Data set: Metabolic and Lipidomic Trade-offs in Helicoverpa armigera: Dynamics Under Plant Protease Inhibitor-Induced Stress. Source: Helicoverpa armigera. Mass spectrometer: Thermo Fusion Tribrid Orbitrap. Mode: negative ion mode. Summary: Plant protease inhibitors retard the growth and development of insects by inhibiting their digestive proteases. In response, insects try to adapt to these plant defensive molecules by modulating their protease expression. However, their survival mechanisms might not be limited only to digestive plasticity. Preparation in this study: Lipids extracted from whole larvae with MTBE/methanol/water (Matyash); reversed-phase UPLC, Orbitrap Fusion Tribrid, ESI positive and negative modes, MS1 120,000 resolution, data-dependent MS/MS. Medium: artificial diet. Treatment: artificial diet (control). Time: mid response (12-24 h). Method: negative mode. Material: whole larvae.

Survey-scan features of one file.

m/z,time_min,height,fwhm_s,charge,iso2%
575.448,9.54,2.8e4,24,1,-
696.462,9.54,1.7e4,11,-,-
806.500,9.54,1.6e4,15,-,-
756.484,9.54,1.6e4,19,1,-
727.488,9.54,1.5e4,11,-,-
575.435,9.54,1.2e4,24,-,-
828.577,9.54,1.1e4,101,-,-
552.463,9.57,3.2e4,11,1,-
649.518,9.57,3.0e4,22,1,-
796.514,9.57,2.7e4,20,1,-
879.464,9.57,2.0e4,13,-,-
655.423,9.57,2.0e4,9,-,-
947.451,9.57,2.0e4,11,-,-
643.532,9.57,1.9e4,32,1,-
687.481,9.57,1.2e4,24,-,-
642.533,9.57,1.1e4,11,-,-
563.375,9.60,4.5e4,13,1,-
811.476,9.60,4.2e4,13,1,-
837.491,9.60,3.9e4,15,1,-
762.567,9.60,2.5e4,13,1,-
1135.709,9.60,2.4e4,8,1,-
905.479,9.60,2.4e4,13,1,-
973.466,9.60,1.7e4,13,-,-
665.455,9.60,1.7e4,13,1,-
789.462,9.60,1.6e4,13,-,-
850.486,9.60,1.6e4,20,1,-
908.489,9.60,1.3e4,17,-,-
542.436,9.60,1.2e4,11,-,-
819.528,9.60,1.1e4,9,-,-
1015.439,9.60,1.1e4,11,-,-
537.453,9.63,7.2e4,20,1,-
933.467,9.63,5.1e4,9,1,-
423.310,9.63,4.0e4,17,-,-
617.441,9.63,3.5e4,17,1,-
766.503,9.63,3.2e4,15,1,-
1133.694,9.63,2.1e4,9,1,-
719.475,9.63,1.9e4,11,-,-
840.502,9.63,1.9e4,17,1,-
685.429,9.63,1.7e4,20,-,-
855.451,9.63,1.7e4,7,-,-
692.475,9.63,1.6e4,11,-,-
1137.430,9.63,1.5e4,9,-,-
491.297,9.63,1.3e4,11,-,-
923.439,9.63,1.2e4,7,-,-
595.459,9.63,1.2e4,11,-,-
388.118,9.63,1.0e4,27,-,-
728.491,9.63,9.9e3,9,-,-
733.575,9.63,9.8e3,24,-,-
339.327,9.63,9.7e3,11,-,-
865.480,9.66,7.3e4,11,1,-
745.493,9.66,5.5e4,17,-,-
381.338,9.66,4.6e4,17,1,-
697.494,9.66,2.9e4,13,1,-
1001.455,9.66,2.5e4,9,-,-
787.463,9.66,2.0e4,9,-,-
299.099,9.66,1.7e4,105,-,-
1069.442,9.66,1.6e4,9,-,-
687.561,9.66,1.1e4,9,-,-
405.338,9.66,9.7e3,9,-,-
647.427,9.66,9.5e3,11,-,-
959.483,9.69,6.4e4,11,1,20
780.519,9.69,6.2e4,13,1,-
723.510,9.69,5.1e4,15,1,25
1027.470,9.69,5.1e4,9,1,-
813.480,9.69,3.6e4,11,1,-
778.465,9.69,3.5e4,11,1,-
1095.457,9.69,3.2e4,11,1,-
828.481,9.69,2.9e4,9,1,-
1163.445,9.69,2.5e4,9,1,-
881.468,9.69,2.2e4,11,-,-
747.530,9.69,2.2e4,17,1,-
807.504,9.69,2.1e4,9,-,-
949.455,9.69,2.0e4,11,-,-
846.452,9.69,2.0e4,11,-,-
896.469,9.69,1.9e4,7,-,-
579.440,9.69,1.8e4,30,-,-
559.465,9.69,1.8e4,26,-,-
587.433,9.69,1.7e4,17,-,-
526.457,9.69,1.4e4,23,-,-
744.525,9.69,1.3e4,7,-,-
664.487,9.69,1.3e4,15,-,-
914.440,9.69,1.3e4,7,-,-
1017.443,9.69,1.2e4,13,-,-
869.519,9.69,1.2e4,13,-,-
255.160,9.69,9.3e3,66,-,-
866.517,9.72,6.5e4,11,1,-
934.505,9.72,4.3e4,9,1,-
625.425,9.72,3.4e4,9,-,-
446.377,9.72,3.3e4,6,-,-
743.534,9.72,3.1e4,13,-,-
519.406,9.72,2.2e4,22,-,-
651.356,9.72,2.2e4,11,-,-
564.463,9.72,2.0e4,9,-,-
731.489,9.72,1.9e4,18,-,-
1002.492,9.72,1.8e4,9,-,-
808.512,9.72,1.8e4,20,-,-
621.511,9.72,1.7e4,48,-,-
636.458,9.72,1.2e4,13,-,-
563.469,9.76,6.2e4,24,1,-
916.533,9.76,4.6e4,9,1,17
845.520,9.76,4.5e4,9,1,-
701.501,9.76,3.9e4,11,-,-
984.521,9.76,3.1e4,7,1,-
614.501,9.76,1.6e4,11,-,-
847.591,9.76,1.3e4,47,-,-
669.487,9.76,1.3e4,7,-,-
341.146,9.76,9.7e3,152,-,-
794.452,9.79,8.9e4,9,1,24
699.470,9.79,7.5e4,9,1,-
862.439,9.79,5.7e4,7,1,37
525.453,9.79,5.0e4,24,-,-
760.514,9.79,2.0e4,20,1,-
673.528,9.79,2.0e4,11,-,-
567.374,9.79,1.5e4,11,-,-
820.456,9.79,1.5e4,12,-,-
799.495,9.79,1.4e4,23,-,-
821.472,9.79,1.4e4,9,-,-
866.452,9.79,1.3e4,15,-,-
736.434,9.79,1.2e4,12,-,-
585.430,9.79,1.0e4,26,-,-
888.443,9.82,1.3e4,9,-,-
311.296,9.82,1.1e4,14,-,-
699.543,9.84,6.2e4,14,1,-
526.447,9.84,3.6e4,12,-,-
816.513,9.87,3.5e4,12,1,-
901.507,9.90,6.3e4,26,1,20
963.530,9.90,1.3e4,17,-,-
431.353,9.90,1.2e4,26,-,-
717.536,9.90,1.0e4,13,-,-
882.504,9.93,6.0e4,21,-,-
568.458,9.93,2.0e4,17,1,-
841.535,9.93,1.9e4,17,-,-
976.495,9.93,1.1e4,17,-,-
206.139,9.93,9.7e3,13,-,-
824.511,9.96,6.5e4,13,-,-
653.501,9.96,2.3e4,19,1,-
824.488,9.96,2.2e4,10,-,-
206.136,9.96,1.9e4,17,-,-
705.505,9.96,1.4e4,13,-,-
954.503,9.96,1.3e4,19,-,-
824.475,9.96,1.1e4,13,-,-
1098.502,9.96,1.1e4,22,-,-
1022.491,9.96,9.4e3,15,-,-
950.492,9.98,3.9e4,19,1,37
660.462,9.98,2.2e4,21,-,-
908.507,9.98,1.5e4,19,-,-
855.510,10.01,6.3e4,17,-,-
643.483,10.01,3.6e4,22,1,-
883.508,10.01,3.2e4,17,1,29
777.470,10.01,3.1e4,19,-,-
741.481,10.01,1.8e4,15,-,-
991.485,10.01,1.4e4,21,-,-
1096.495,10.04,6.4e4,21,1,-
820.573,10.04,3.2e4,14,1,-
1164.483,10.04,3.0e4,19,-,-
1018.480,10.04,2.0e4,24,1,-
777.494,10.04,1.2e4,15,-,-
626.537,10.04,1.1e4,10,-,-
724.493,10.07,8.1e4,18,1,-
1189.757,10.07,3.0e4,12,1,-
749.545,10.07,2.5e4,17,1,-
766.465,10.07,1.9e4,17,-,-
551.444,10.07,1.4e4,17,-,-
1086.467,10.07,1.2e4,24,-,-
1129.959,10.07,1.0e4,12,-,-
675.533,10.10,7.7e4,16,1,-
695.467,10.10,6.9e4,23,1,13
587.445,10.10,3.8e4,25,1,-
679.516,10.10,3.1e4,35,1,-
846.588,10.10,3.1e4,25,1,-
669.451,10.10,2.4e4,23,1,-
688.447,10.10,2.4e4,18,-,-
969.495,10.10,2.4e4,28,1,-
755.432,10.10,2.3e4,21,1,-
951.522,10.10,2.2e4,18,1,-
609.428,10.10,1.5e4,21,-,-
792.480,10.10,1.4e4,16,-,-
652.456,10.10,1.2e4,11,-,-
661.494,10.10,1.2e4,13,-,-
845.457,10.10,1.2e4,17,-,-
763.454,10.10,1.1e4,16,-,-
1037.482,10.10,1.0e4,11,-,-
535.437,10.10,1.0e4,35,-,-
633.499,10.13,6.2e4,14,1,-
881.478,10.13,5.1e4,14,1,19
897.521,10.13,3.2e4,14,1,-
577.510,10.13,2.8e4,16,-,-
597.384,10.13,2.1e4,14,1,-
755.468,10.13,2.0e4,12,-,-
822.453,10.13,1.7e4,16,1,-
1165.486,10.13,1.4e4,22,-,-
683.467,10.13,1.4e4,22,-,-
900.562,10.13,1.4e4,14,1,-
1017.454,10.13,1.4e4,14,-,-
771.419,10.13,1.2e4,16,-,-
803.463,10.13,1.2e4,14,-,-
950.469,10.13,1.1e4,11,-,-
915.600,10.13,1.0e4,9,-,-
917.494,10.13,9.8e3,14,-,-
985.410,10.13,9.5e3,12,-,-
662.463,10.13,9.4e3,14,-,-
1191.771,10.16,3.4e4,14,1,27
849.435,10.16,2.9e4,16,1,-
716.527,10.16,2.5e4,22,-,-
731.520,10.16,2.4e4,24,1,-
703.431,10.16,2.0e4,14,-,-
917.422,10.16,1.7e4,14,-,-
1155.975,10.16,1.5e4,12,1,-
715.423,10.16,1.0e4,21,-,-
781.447,10.19,6.8e4,16,-,-
829.533,10.19,6.6e4,14,1,-
577.464,10.19,4.1e4,18,-,-
635.443,10.19,3.3e4,16,1,30
577.512,10.19,3.2e4,25,-,-
889.530,10.19,2.9e4,14,1,-
742.504,10.19,2.3e4,16,1,-
1131.485,10.19,1.8e4,12,-,-
622.506,10.19,1.6e4,11,-,-
751.516,10.19,1.2e4,14,-,-
699.508,10.19,9.4e3,12,-,-
758.499,10.22,8.1e4,21,1,-
756.520,10.22,4.8e4,14,-,-
995.510,10.22,4.5e4,14,1,22
754.465,10.22,4.0e4,14,-,-
768.520,10.22,3.9e4,19,1,-
826.529,10.22,3.7e4,12,1,-
880.533,10.22,3.4e4,14,1,-
854.518,10.22,3.3e4,14,-,-
1063.498,10.22,2.9e4,12,1,-
839.507,10.22,2.8e4,14,1,-
852.502,10.22,2.7e4,14,1,-
811.514,10.22,2.0e4,11,-,-
437.325,10.22,1.8e4,14,-,-
528.464,10.22,1.6e4,18,1,-
667.472,10.22,1.5e4,12,-,-
598.506,10.22,1.5e4,12,-,-
965.509,10.22,1.3e4,11,-,-
701.548,10.22,1.2e4,12,-,-
405.204,10.22,1.2e4,21,-,-
709.429,10.22,1.1e4,33,-,-
377.086,10.22,1.0e4,14,-,-
433.369,10.22,9.8e3,9,-,-
316.948,10.25,7.7e4,18,-,-
384.936,10.25,6.8e4,16,-,-
687.444,10.25,5.3e4,18,-,-
452.923,10.25,5.3e4,16,-,-
248.961,10.25,4.6e4,18,-,-
757.538,10.25,3.6e4,12,-,-
520.911,10.25,3.6e4,14,-,-
870.551,10.25,2.1e4,11,1,-
588.898,10.25,2.0e4,16,-,-
1046.480,10.25,2.0e4,7,-,-
840.541,10.25,1.9e4,14,-,-
306.919,10.25,1.6e4,12,-,-
442.894,10.25,1.6e4,11,-,-
374.907,10.25,1.3e4,14,-,-
948.521,10.25,1.3e4,11,-,-
656.886,10.25,1.2e4,7,-,-
907.493,10.25,9.4e3,7,-,-
910.505,10.28,9.4e4,11,1,-
782.535,10.28,7.5e4,12,1,-
978.492,10.28,5.2e4,7,1,-
720.499,10.28,5.1e4,11,1,-
525.453,10.28,4.0e4,12,1,-
949.466,10.28,3.1e4,14,-,-
597.475,10.28,2.9e4,14,1,-
782.451,10.28,2.9e4,14,-,-
808.515,10.28,2.6e4,7,-,-
764.501,10.28,2.6e4,11,-,-
539.469,10.28,2.0e4,21,-,-
810.529,10.28,1.9e4,18,1,-
603.501,10.28,1.6e4,14,1,-
877.217,10.28,1.4e4,9,-,-
572.491,10.28,1.3e4,9,-,-
787.563,10.28,1.2e4,30,-,-
510.882,10.28,1.1e4,12,-,-
570.475,10.31,6.9e4,9,1,-
936.521,10.31,5.0e4,7,-,-
725.486,10.31,3.5e4,11,-,-
916.456,10.31,2.9e4,9,-,-
582.475,10.31,1.9e4,14,-,-
577.450,10.31,1.6e4,18,-,-
473.423,10.31,1.3e4,9,-,-
569.455,10.31,9.8e3,11,-,-
942.472,10.34,5.5e4,7,-,-
848.468,10.37,8.6e4,12,1,-
614.465,10.37,7.3e4,21,-,-
869.538,10.37,6.6e4,37,-,-
640.481,10.37,5.6e4,9,-,-
796.470,10.37,4.4e4,12,-,-
615.457,10.37,4.3e4,21,-,-
540.464,10.37,4.3e4,11,1,-
722.515,10.37,3.7e4,12,-,-
712.450,10.37,2.8e4,12,-,-
801.507,10.37,2.2e4,11,-,-
681.534,10.37,1.5e4,19,-,-
651.534,10.37,1.2e4,16,-,-
712.530,10.42,5.6e4,14,-,-
712.536,10.42,5.2e4,11,-,-
687.511,10.42,3.7e4,16,1,-
738.456,10.45,5.4e4,16,-,-
766.525,10.45,5.4e4,12,-,-
595.460,10.45,4.6e4,28,1,-
206.890,10.45,4.3e4,21,-,-
833.647,10.45,2.7e4,21,-,-
395.354,10.45,2.1e4,16,-,-
207.140,10.45,1.8e4,18,-,-
206.893,10.48,2.2e4,19,-,-
685.485,10.51,8.3e4,18,1,-
565.486,10.51,5.9e4,32,1,-
833.672,10.51,3.5e4,16,1,-
206.645,10.51,3.0e4,19,-,-
759.519,10.51,2.0e4,18,-,-
742.549,10.51,1.9e4,7,-,-
856.574,10.51,1.5e4,19,-,-
738.430,10.51,1.5e4,9,-,-
870.592,10.51,1.3e4,19,-,-
670.545,10.51,1.1e4,9,-,-
790.601,10.51,1.0e4,11,-,-
206.767,10.54,6.2e4,18,-,-
819.557,10.54,3.8e4,18,-,-
790.518,10.54,2.0e4,28,1,-
559.474,10.54,1.6e4,32,-,-
800.514,10.54,1.6e4,11,-,-
911.527,10.54,1.3e4,23,-,-
621.476,10.57,6.0e4,36,1,-
760.562,10.57,2.6e4,16,1,-
735.529,10.57,1.2e4,20,-,-
826.694,10.57,1.2e4,12,-,-
766.542,10.60,6.8e4,18,1,-
623.492,10.60,6.4e4,16,-,-
772.560,10.60,4.2e4,14,1,-
827.636,10.60,2.3e4,27,-,-
721.503,10.63,1.8e4,20,-,-
844.552,10.63,1.5e4,27,-,-
1173.766,10.66,2.1e4,16,1,-
728.519,10.66,1.7e4,28,-,-
720.503,10.66,1.0e4,19,-,-
813.543,10.69,7.7e4,21,1,-
624.495,10.69,2.5e4,16,1,-
647.516,10.69,1.7e4,18,1,-
956.519,10.69,1.6e4,27,1,-
677.526,10.69,1.4e4,18,-,-
662.479,10.69,1.3e4,14,1,-
940.539,10.69,1.1e4,23,-,-
772.515,10.69,1.0e4,21,-,-
671.468,10.72,5.1e4,21,1,-
910.524,10.72,2.8e4,28,-,-
891.548,10.72,1.6e4,14,1,-
881.529,10.72,1.3e4,13,-,-
965.549,10.72,1.0e4,16,-,-
1175.780,10.75,4.8e4,13,1,32
771.569,10.75,3.4e4,21,-,-
665.550,10.75,3.1e4,21,-,-
598.508,10.75,1.9e4,14,-,-
591.502,10.75,1.3e4,30,-,-
937.525,10.75,1.0e4,13,-,-
856.534,10.78,7.3e4,14,1,14
827.610,10.78,5.1e4,7,-,-
843.550,10.78,4.1e4,28,-,-
738.550,10.78,2.7e4,7,-,-
846.554,10.78,1.3e4,18,-,-
660.551,10.78,1.2e4,7,-,-
778.519,10.78,1.1e4,16,-,-
802.657,10.78,1.1e4,7,-,-
870.540,10.78,1.1e4,23,-,-
911.569,10.78,1.1e4,20,-,-
759.539,10.78,9.5e3,7,-,-
978.514,10.78,9.4e3,13,-,-
566.480,10.81,9.6e4,9,1,-
671.515,10.81,9.5e4,14,1,-
1030.525,10.81,8.5e4,13,1,18
584.491,10.81,7.6e4,11,1,-
884.521,10.81,6.5e4,21,1,34
647.489,10.81,5.5e4,11,1,-
696.499,10.81,5.0e4,11,1,-
550.486,10.81,4.9e4,9,1,-
824.570,10.81,4.7e4,18,-,-
760.516,10.81,3.5e4,18,1,-
794.498,10.81,3.4e4,13,-,-
795.489,10.81,3.4e4,9,1,-
1098.513,10.81,2.7e4,9,-,-
735.570,10.81,2.5e4,13,1,-
451.342,10.81,2.4e4,13,-,-
664.479,10.81,2.3e4,7,-,-
952.509,10.81,2.1e4,11,1,-
997.527,10.81,2.0e4,11,-,-
756.482,10.81,1.9e4,13,1,-
815.513,10.81,1.9e4,13,-,-
341.110,10.81,1.9e4,21,-,-
942.473,10.81,1.8e4,9,-,-
616.517,10.81,1.7e4,9,-,-
579.444,10.81,1.4e4,13,-,-
623.528,10.81,1.4e4,20,-,-
769.513,10.81,1.4e4,20,-,-
924.515,10.81,1.3e4,32,-,-
377.274,10.81,1.2e4,18,-,-
729.557,10.81,1.2e4,7,-,-
361.164,10.81,1.2e4,9,-,-
316.949,10.81,1.1e4,9,-,-
